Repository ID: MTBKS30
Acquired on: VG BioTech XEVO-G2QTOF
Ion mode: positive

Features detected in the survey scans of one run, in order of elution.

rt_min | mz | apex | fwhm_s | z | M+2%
0.79 | 398.908 | 6.9e2 | 1 | - | -
0.79 | 146.167 | 8.3e2 | 1 | - | -
0.79 | 438.857 | 3.2e2 | 1 | - | -
0.79 | 522.827 | 6.0e2 | 1 | - | -
0.79 | 266.924 | 4.6e2 | 1 | - | -
0.79 | 634.804 | 4.5e2 | 1 | - | -
0.80 | 406.856 | 3.7e2 | 1 | - | -
0.80 | 450.821 | 5.2e2 | 1 | - | -
0.80 | 522.802 | 5.2e2 | 1 | - | -
0.80 | 686.734 | 7.5e2 | 1 | 1 | 73
0.80 | 406.846 | 6.7e2 | 1 | 1 | -
0.80 | 772.692 | 4.0e2 | 1 | - | -
0.80 | 854.648 | 5.8e2 | 1 | - | -
0.80 | 940.615 | 4.7e2 | 1 | - | -
0.80 | 770.691 | 3.8e2 | 1 | - | -
0.80 | 1108.521 | 3.6e2 | 1 | - | -
0.80 | 686.727 | 5.7e2 | 1 | - | -
0.80 | 472.819 | 3.8e2 | 1 | - | -
0.80 | 338.845 | 3.8e2 | 1 | - | -
0.81 | 826.638 | 8.3e2 | 1 | - | -
0.81 | 824.632 | 6.2e2 | 1 | - | -
0.81 | 660.719 | 4.2e2 | 1 | - | -
0.81 | 742.679 | 8.8e2 | 1 | - | -
0.81 | 1078.507 | 6.4e2 | 1 | - | -
0.81 | 910.581 | 5.7e2 | 1 | 1 | -
0.81 | 908.602 | 5.6e2 | 1 | - | -
0.81 | 826.625 | 5.6e2 | 1 | - | -
0.81 | 1062.502 | 3.5e2 | 1 | - | -
0.81 | 910.598 | 6.9e2 | 1 | 1 | 64
0.81 | 994.558 | 6.0e2 | 1 | - | -
0.81 | 992.562 | 5.3e2 | 1 | - | -
0.81 | 1076.519 | 4.2e2 | 1 | - | -
0.81 | 979.547 | 3.6e2 | 1 | - | -
0.81 | 880.563 | 7.6e2 | 1 | - | -
0.81 | 908.590 | 7.2e2 | 1 | - | -
0.81 | 442.792 | 7.0e2 | 1 | - | -
0.81 | 1162.467 | 5.3e2 | 1 | - | -
0.81 | 1105.481 | 4.0e2 | 1 | - | -
0.81 | 1020.530 | 3.4e2 | 1 | - | -
0.81 | 794.638 | 8.0e2 | 1 | - | -
